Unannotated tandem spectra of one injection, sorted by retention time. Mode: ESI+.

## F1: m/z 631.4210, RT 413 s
mz,intensity
631.422,100
629.423,30
628.452,2
628.076,2
613.749,2
571.414,2
389.343,1
367.190,2
333.290,1
311.297,11
282.888,1
253.089,1
223.184,1
165.129,2
163.112,1
134.103,2
89.058,1
85.065,1

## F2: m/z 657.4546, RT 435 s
mz,intensity
657.456,100
655.469,1
654.508,1
654.434,1
638.498,1
637.497,1
597.440,1
415.354,1
373.178,1
313.299,1
312.302,3
311.296,13
162.142,1
117.092,1
115.077,1
111.080,1
83.087,1
81.033,1

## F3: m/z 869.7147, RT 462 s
mz,intensity
436.364,5
435.361,19
267.173,17
116.995,9
98.985,100

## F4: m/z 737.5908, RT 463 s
mz,intensity
737.591,100
735.496,3
734.490,1
734.427,1
633.515,1
457.371,1
411.302,1
373.763,1
366.240,1
309.283,2
287.271,1
284.264,2
283.265,4
175.113,1
154.063,1
115.112,1
98.983,2
97.097,1

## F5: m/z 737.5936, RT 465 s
mz,intensity
737.589,100
735.543,1
735.500,2
734.486,2
481.353,2
453.326,1
311.295,2
287.782,1
285.263,1
284.272,2
283.263,5
281.225,1
187.076,1
173.132,1
119.085,2
107.080,1
98.982,2
79.056,1

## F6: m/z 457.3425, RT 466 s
mz,intensity
457.341,100
455.409,2
455.343,6
454.358,17
400.336,1
311.302,1
309.260,1
289.156,5
270.322,3
264.273,2
257.231,1
155.007,1
145.104,2
138.135,1
123.114,2
121.068,1
98.987,2
97.103,1

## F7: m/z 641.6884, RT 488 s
mz,intensity
623.669,29
417.411,8
399.398,28
381.383,18
312.342,27
295.328,10
294.325,100
266.321,32
237.288,43
219.274,13
163.119,11
145.101,25
135.154,11
106.080,55
97.129,19
95.115,8
83.112,10
81.094,11

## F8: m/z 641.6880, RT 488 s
mz,intensity
641.689,10
623.684,16
399.399,34
381.380,23
330.358,21
312.341,46
295.327,17
294.324,100
266.321,18
238.295,19
237.288,62
163.115,17
145.103,44
135.154,14
121.136,16
106.079,59
95.112,20
93.097,11

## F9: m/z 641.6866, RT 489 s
mz,intensity
624.677,12
623.673,20
399.396,32
381.381,14
330.348,14
312.338,35
295.327,11
294.324,100
266.321,30
238.290,11
237.286,43
145.101,25
143.085,10
123.152,14
111.148,11
106.080,34
95.113,9
83.110,10

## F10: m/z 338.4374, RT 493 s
mz,intensity
322.401,63
321.384,43
309.329,29
292.308,51
289.197,90
169.152,69
152.105,55
151.191,59
147.149,55
128.140,71
125.134,100
97.068,55
95.116,49
88.100,51
83.107,69
81.094,51

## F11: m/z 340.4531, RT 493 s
mz,intensity
338.382,56
254.316,55
187.196,37
184.221,33
167.192,32
156.184,31
153.166,39
135.157,37
130.154,53
129.093,39
123.114,35
116.135,44
109.132,44
100.103,67
95.072,41
93.096,100
83.111,47
83.078,40

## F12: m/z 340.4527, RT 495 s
mz,intensity
321.388,54
313.348,54
301.373,57
279.342,51
213.264,52
189.215,62
171.147,51
158.199,74
149.175,56
127.146,62
117.104,48
116.136,59
109.128,43
108.120,69
102.121,100
100.102,52
88.099,98
83.108,62

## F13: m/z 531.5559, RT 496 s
mz,intensity
531.557,18
363.322,5
346.305,5
345.306,37
292.283,4
291.279,13
273.263,11
123.046,20
111.148,9
105.030,100
97.127,7
83.110,4

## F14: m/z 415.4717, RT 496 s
mz,intensity
415.474,34
413.498,10
413.474,6
219.202,7
205.177,18
192.168,8
191.160,24
179.158,9
177.139,20
165.138,7
152.120,7
151.177,6
151.118,100
149.135,8
137.134,5
125.168,7
123.113,15
85.089,5

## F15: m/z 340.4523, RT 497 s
mz,intensity
321.401,78
240.300,51
227.249,41
175.158,52
163.194,37
156.179,53
145.140,40
131.123,42
125.133,42
121.132,38
116.136,53
114.125,41
107.117,59
103.120,40
102.122,90
99.109,42
95.107,52
88.099,100

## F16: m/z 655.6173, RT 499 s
mz,intensity
638.614,9
637.603,22
413.354,38
395.348,13
330.303,9
326.317,24
309.306,19
308.301,100
281.303,7
280.304,23
251.271,11
233.259,9
163.094,12
145.082,21
121.118,9
106.066,21
97.117,12
95.101,7

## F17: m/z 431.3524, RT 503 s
mz,intensity
431.353,44
429.376,13
207.103,4
203.108,4
179.075,3
167.070,18
165.092,11
151.075,11
116.996,12
109.100,4
98.985,100

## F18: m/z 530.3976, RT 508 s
mz,intensity
528.488,7
527.403,8
431.388,24
430.382,100
411.318,5
265.109,5
166.092,15
165.090,100
164.083,28
157.103,6
156.095,5
147.086,6
137.094,6
136.089,9
121.065,18
105.002,7
98.073,5
81.069,6

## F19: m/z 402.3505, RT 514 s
mz,intensity
402.349,100
400.369,4
400.271,2
191.111,8
177.091,35
163.076,7
162.071,5
159.076,3
150.070,6
138.066,16
137.060,59
136.053,5
121.065,2
109.067,5
108.060,3
97.103,3
83.085,3
81.071,2

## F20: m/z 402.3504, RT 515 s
mz,intensity
402.349,100
400.368,5
178.090,2
177.091,28
163.076,3
150.066,3
149.096,3
149.057,2
138.068,6
137.061,25
136.054,6
121.066,3
109.065,2
108.061,3
107.052,2
97.103,1
95.087,1
81.072,1

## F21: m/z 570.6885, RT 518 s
mz,intensity
570.687,65
568.650,6
553.678,38
552.673,100
535.659,5
534.662,15
326.385,5
286.344,5
283.335,8
268.338,6
149.170,5
145.137,7
133.136,9
119.118,6
110.134,5
109.129,11
96.113,5
95.112,10

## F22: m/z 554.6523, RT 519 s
mz,intensity
554.650,13
552.562,9
551.583,10
538.656,32
537.644,12
536.637,100
519.629,32
518.625,72
300.368,11
286.340,13
282.350,84
272.325,9
269.334,13
268.332,24
145.136,15
121.134,11
95.109,10
81.093,10

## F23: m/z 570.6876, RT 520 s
mz,intensity
570.690,83
554.674,10
553.679,52
552.675,100
535.658,6
534.659,27
286.343,4
283.341,5
268.331,9
135.150,5
127.141,6
123.149,12
111.144,7
109.130,11
97.124,6
86.082,5
83.107,8
81.091,5

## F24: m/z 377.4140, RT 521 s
mz,intensity
377.414,100
375.451,17
293.301,30
253.261,19
252.244,32
251.239,20
237.222,28
227.251,16
198.182,14
183.161,25
179.130,14
167.128,16
165.112,25
157.138,41
143.118,24
125.163,21
123.150,17
83.108,30

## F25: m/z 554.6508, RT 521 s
mz,intensity
554.646,6
537.644,8
536.635,39
518.620,35
506.615,15
472.486,7
312.321,6
282.349,35
264.334,100
175.192,7
171.154,6
165.168,6
145.132,7
123.146,7
121.131,7
119.119,8
95.110,18
76.058,6

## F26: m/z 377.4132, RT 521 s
mz,intensity
377.412,100
307.312,25
253.251,28
252.248,86
251.246,17
223.207,16
197.184,25
183.162,18
181.149,18
165.109,31
159.158,19
157.140,38
143.117,19
142.115,20
128.093,25
125.161,35
95.104,23
83.106,30

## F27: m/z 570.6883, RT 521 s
mz,intensity
570.687,59
568.719,4
554.678,6
553.677,27
552.673,100
534.657,13
516.651,4
286.342,7
212.255,4
135.153,4
133.133,4
119.114,4
109.129,7
107.110,4
97.125,7
95.109,8
83.107,10
81.089,8

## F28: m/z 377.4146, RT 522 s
mz,intensity
377.416,100
307.319,12
293.296,21
265.268,17
253.257,25
251.242,30
237.224,16
234.205,15
227.255,13
199.197,25
165.112,15
161.173,14
157.141,36
155.125,25
131.120,12
125.164,40
109.132,19
81.090,12

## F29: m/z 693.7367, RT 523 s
mz,intensity
693.737,100
691.696,3
691.621,5
690.722,2
552.692,3
356.853,2
326.354,2
312.384,2
311.935,2
310.360,2
309.358,9
284.332,3
283.335,17
270.219,2
175.176,2
107.089,2
93.093,3
83.113,3

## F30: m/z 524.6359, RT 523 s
mz,intensity
521.587,4
507.619,9
506.616,23
283.337,6
282.349,13
268.328,17
267.065,4
251.317,10
250.316,100
249.865,5
199.228,4
163.142,5
117.025,10
109.130,6
99.010,13
95.109,10
88.101,4
82.087,10

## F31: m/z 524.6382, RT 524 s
mz,intensity
524.640,6
520.399,5
482.552,4
299.168,4
282.354,10
268.330,10
250.315,100
242.272,5
241.199,4
161.169,4
156.132,4
145.137,5
137.172,4
122.131,5
117.026,12
111.144,7
99.010,42
81.079,4

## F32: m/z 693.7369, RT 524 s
mz,intensity
693.739,100
691.742,3
691.691,3
691.632,4
690.706,3
690.634,2
655.687,2
395.475,3
376.363,3
311.356,2
309.357,8
284.333,7
283.334,19
177.209,3
170.161,3
145.150,2
117.119,3
81.093,5

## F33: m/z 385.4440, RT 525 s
mz,intensity
385.443,100
383.461,3
383.430,4
367.430,10
159.158,6
145.136,7
143.123,4
133.136,6
123.148,4
123.112,8
121.101,4
110.097,6
109.093,24
98.095,5
97.089,39
95.109,4
81.092,5
79.076,7

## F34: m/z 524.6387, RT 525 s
mz,intensity
522.730,9
522.607,5
522.405,6
507.620,19
488.595,7
344.278,5
283.333,9
282.352,17
268.315,5
251.318,13
250.316,100
238.292,7
227.253,5
177.207,11
122.128,6
121.132,10
99.014,11
82.087,13

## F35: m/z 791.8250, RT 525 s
mz,intensity
312.372,6
311.370,23
284.339,18
283.335,100
256.293,3
255.296,95
228.262,15
227.257,81
199.219,16
159.157,3

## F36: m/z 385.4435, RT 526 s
mz,intensity
385.443,100
367.427,7
163.154,3
159.157,3
157.143,3
145.140,3
135.150,2
131.120,2
123.112,8
121.131,2
109.129,2
109.093,46
97.090,28
95.110,3
93.093,2
83.106,2
81.092,3
79.075,3

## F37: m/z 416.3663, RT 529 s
mz,intensity
416.366,69
414.382,6
205.123,8
191.109,8
177.092,6
164.083,4
163.075,4
152.081,11
151.076,100
150.067,8
149.098,4
135.082,8
131.049,3
123.082,8
122.073,8
107.051,3
95.087,4
79.054,3

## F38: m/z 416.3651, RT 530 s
mz,intensity
416.367,68
414.382,3
205.126,4
191.107,18
177.093,8
176.082,4
165.090,3
164.085,3
152.080,9
151.076,100
150.067,20
137.060,3
123.080,14
121.065,4

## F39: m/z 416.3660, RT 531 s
mz,intensity
416.366,100
205.123,6
192.110,2
191.108,16
177.091,10
165.089,2
164.083,3
152.081,12
151.076,72
150.069,9
135.080,2
123.080,6
122.075,3

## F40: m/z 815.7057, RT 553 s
mz,intensity
312.303,17
311.298,100
283.265,25
256.236,3
255.235,19

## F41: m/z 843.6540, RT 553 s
mz,intensity
843.655,13
841.646,100
840.692,3
839.694,13

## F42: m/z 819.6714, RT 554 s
mz,intensity
313.304,5
312.303,28
311.299,100
284.272,10
283.268,48
256.240,8
255.236,48
227.204,12

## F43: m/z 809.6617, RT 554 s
mz,intensity
809.658,100
807.543,1
806.702,1
806.641,1
805.716,1
805.635,3
670.469,2
669.454,3
653.476,2
624.457,2
582.420,1
553.373,2
483.354,1
369.230,2
312.297,2
311.299,21
283.267,4
108.090,1

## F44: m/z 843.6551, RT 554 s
mz,intensity
843.654,12
841.650,100
839.695,13

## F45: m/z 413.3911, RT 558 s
mz,intensity
413.390,100
411.411,1
395.382,5
315.271,2
231.180,1
207.217,1
159.124,2
157.111,1
123.123,1
123.084,5
121.107,2
109.108,1
109.069,23
107.090,1
97.068,22
95.089,1
83.052,1
81.072,1

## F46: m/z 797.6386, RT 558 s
mz,intensity
797.637,100
795.569,1
793.680,1
541.386,1
311.304,1
284.276,2
283.273,3
256.240,1
255.242,4

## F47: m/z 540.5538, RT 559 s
mz,intensity
540.553,62
523.547,31
522.543,100
504.531,6
303.323,5
302.312,13
285.306,14
284.307,40
282.290,14
267.297,7
266.293,32
257.274,7
256.273,26
254.291,10
240.280,7
109.105,5
95.090,5
81.074,8

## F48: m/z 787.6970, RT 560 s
mz,intensity
312.311,19
311.307,97
284.277,21
283.274,100
255.244,3

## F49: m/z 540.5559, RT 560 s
mz,intensity
540.554,27
524.547,6
523.547,29
522.551,100
522.464,6
504.531,12
302.323,7
299.316,4
285.309,12
284.307,39
282.298,4
266.293,22
264.286,7
257.277,4
256.276,30
254.292,11
230.085,4
97.108,4

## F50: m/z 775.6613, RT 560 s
mz,intensity
312.307,5
311.305,17
284.277,20
283.275,100
256.244,12
255.242,95
227.209,26

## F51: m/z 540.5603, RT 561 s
mz,intensity
540.561,33
525.567,5
524.550,5
523.550,33
522.548,100
504.546,12
302.318,11
285.310,10
284.310,33
282.298,13
280.274,6
266.294,30
257.275,5
256.273,46
133.090,4
109.106,7
95.089,5
83.090,8

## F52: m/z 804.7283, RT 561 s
mz,intensity
804.729,28
525.403,4
312.311,19
311.308,99
285.285,3
284.281,22
283.275,100

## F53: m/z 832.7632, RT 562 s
mz,intensity
832.761,100
530.545,3
487.406,2
325.281,3
312.312,23
311.309,59
309.300,3
284.277,10
283.277,54
281.729,3
269.261,18
256.250,5
255.252,10
241.222,2
163.158,2
130.067,2
95.093,3
89.064,3

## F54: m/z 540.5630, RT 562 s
mz,intensity
540.562,30
524.555,9
523.553,17
522.550,100
506.556,7
505.535,6
504.537,7
302.323,16
285.315,8
284.307,25
282.286,15
266.298,28
257.279,14
256.273,25
254.300,13
123.123,8
97.107,9
81.077,7

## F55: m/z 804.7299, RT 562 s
mz,intensity
804.727,27
313.317,3
312.312,17
311.309,90
284.278,21
283.277,100

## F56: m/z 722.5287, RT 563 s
mz,intensity
685.474,9
665.502,10
664.495,36
663.492,92
608.426,9
607.424,22
551.360,26
497.296,7
496.298,26
495.293,100
440.229,14
439.228,64
384.169,6
383.161,23
328.095,5
327.096,34
307.127,5
251.062,13

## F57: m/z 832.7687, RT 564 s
mz,intensity
832.772,100
533.300,6
493.875,5
312.318,8
311.314,51
310.297,6
309.297,20
297.293,6
285.285,6
284.283,9
283.279,59
270.268,6
269.257,19
269.206,6
255.247,12
190.171,8
136.090,6
95.087,5

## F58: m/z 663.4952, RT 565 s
mz,intensity
663.495,100
609.440,7
608.433,38
607.429,89
552.365,13
551.363,31
496.301,20
495.297,65
440.234,19
439.230,66
384.165,10
383.166,43
363.194,3
328.101,8
327.099,37
307.130,5
251.062,16
147.126,6

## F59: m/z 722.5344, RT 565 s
mz,intensity
685.476,14
665.502,10
664.498,37
663.492,94
608.424,7
607.430,25
552.364,11
551.359,21
497.310,10
496.299,31
495.297,100
495.195,4
440.236,17
439.231,63
383.166,30
328.104,8
327.097,54
251.062,27

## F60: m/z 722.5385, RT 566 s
mz,intensity
685.475,7
665.509,6
664.503,25
663.498,71
608.428,8
607.429,20
552.371,8
551.367,23
496.302,24
495.298,100
440.235,13
439.234,49
384.167,8
383.167,14
328.106,5
327.099,32
307.129,6
251.063,12

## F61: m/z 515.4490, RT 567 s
mz,intensity
329.236,12
161.038,10
145.019,4
144.028,4
143.026,100
115.030,7
90.015,4
89.012,19

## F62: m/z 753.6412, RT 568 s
mz,intensity
753.640,100
750.717,1
749.671,1
738.193,1
628.919,2
617.635,2
497.345,1
409.864,2
305.344,1
285.286,1
284.287,1
283.287,4
255.244,2
205.118,1
183.226,1
102.059,1
96.026,1
93.078,1

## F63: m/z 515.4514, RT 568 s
mz,intensity
512.542,6
512.490,4
471.493,5
401.428,4
329.240,16
180.048,4
164.145,4
161.043,7
145.018,6
144.031,4
143.027,100
142.903,5
133.041,3
115.030,12
96.097,4
89.013,29

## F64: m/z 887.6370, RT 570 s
mz,intensity
887.638,100
611.324,15
610.324,48
609.320,96
608.309,21
607.300,25
551.299,16
550.302,62
549.291,94
547.273,19
536.283,30
477.267,41
463.251,20
449.273,16
436.258,13
435.254,37
407.261,22
283.291,16

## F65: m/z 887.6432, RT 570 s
mz,intensity
887.643,100
611.332,15
610.322,34
609.325,86
607.307,32
551.306,12
550.303,41
549.298,75
548.287,11
478.272,13
477.267,18
476.258,16
463.247,11
450.267,13
449.275,16
435.254,29
421.267,11
407.270,11

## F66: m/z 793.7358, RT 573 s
mz,intensity
793.735,100
791.631,4
790.524,2
789.755,2
675.668,2
448.481,1
349.360,1
311.323,3
284.295,3
283.295,3
270.284,4
256.260,1
255.254,2
164.933,1
164.060,1
136.137,1
83.093,1
80.066,1

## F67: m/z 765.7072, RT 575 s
mz,intensity
765.707,100
764.028,1
763.945,2
763.577,1
762.739,1
510.459,1
509.411,1
460.754,2
398.436,2
311.329,4
283.301,4
241.239,2
236.260,2
209.153,1
191.140,2
149.156,2
145.113,1
95.100,2

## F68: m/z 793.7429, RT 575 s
mz,intensity
793.743,100
791.700,1
791.647,2
749.129,1
722.179,1
695.318,2
666.543,2
560.081,1
556.254,1
529.402,1
509.437,1
428.452,1
312.332,1
311.331,6
283.299,4
255.255,3
197.105,1
149.087,1

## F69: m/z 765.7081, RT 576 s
mz,intensity
765.708,100
764.155,1
763.720,2
763.654,2
761.589,1
760.934,1
633.510,2
537.544,1
509.445,1
312.329,1
311.378,1
311.328,3
309.318,2
239.144,1
211.168,1
194.196,1
161.102,1
120.981,2

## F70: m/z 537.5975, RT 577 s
mz,intensity
537.598,21
299.341,7
283.313,19
282.313,100
281.330,29
254.275,6
240.290,4
169.862,3
123.130,4

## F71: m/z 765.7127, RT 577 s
mz,intensity
765.714,100
764.024,1
763.665,3
762.673,3
761.696,3
509.444,2
495.336,1
420.997,1
363.359,1
311.333,9
309.317,2
284.302,3
283.303,2
251.296,1
203.129,2
182.149,1
81.082,2
79.066,1

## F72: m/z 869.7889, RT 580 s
mz,intensity
869.787,100
867.807,3
866.836,2
865.833,2
594.360,3
593.357,7
592.355,4
534.332,2
533.330,4
505.289,1
461.301,2
460.288,2
459.282,2
447.266,1
445.265,1
311.335,1
284.303,3
283.303,4

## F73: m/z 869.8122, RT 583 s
mz,intensity
869.805,100
865.854,4
594.381,5
593.367,20
592.351,5
534.338,3
533.340,5
519.324,1
505.307,1
461.302,3
460.297,8
459.288,3
447.285,2
446.279,2
418.284,2
311.345,2
284.310,3
283.305,5

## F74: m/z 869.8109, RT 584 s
mz,intensity
869.808,100
867.838,4
594.379,11
593.370,33
592.361,18
535.348,3
534.350,16
533.346,25
505.317,5
461.308,8
460.301,9
459.289,9
447.285,3
445.273,5
432.265,3
431.254,6
284.313,4
283.312,3

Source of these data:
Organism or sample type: Homo sapiens
Mass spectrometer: maXis
Preparation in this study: Fecal extracts analysed by untargeted LC-MS/MS on a Bruker maXis qTOF mass spectrometer.
Study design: Fecal samples from American Gut participants were profiled by untargeted LC-MS/MS to demonstrate feature-based molecular networking. Participants are grouped by how many types of plants they eat per week, and other lifestyle factors are recorded.
Plant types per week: fewer than 5
Method: maXis qTOF LC-MS/MS
Material: feces
Data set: Feature-Based Molecular Networking Workshop - American Gut subset with metadata for plant consumption
Keywords: AMG, workshop, feature-based molecular networking
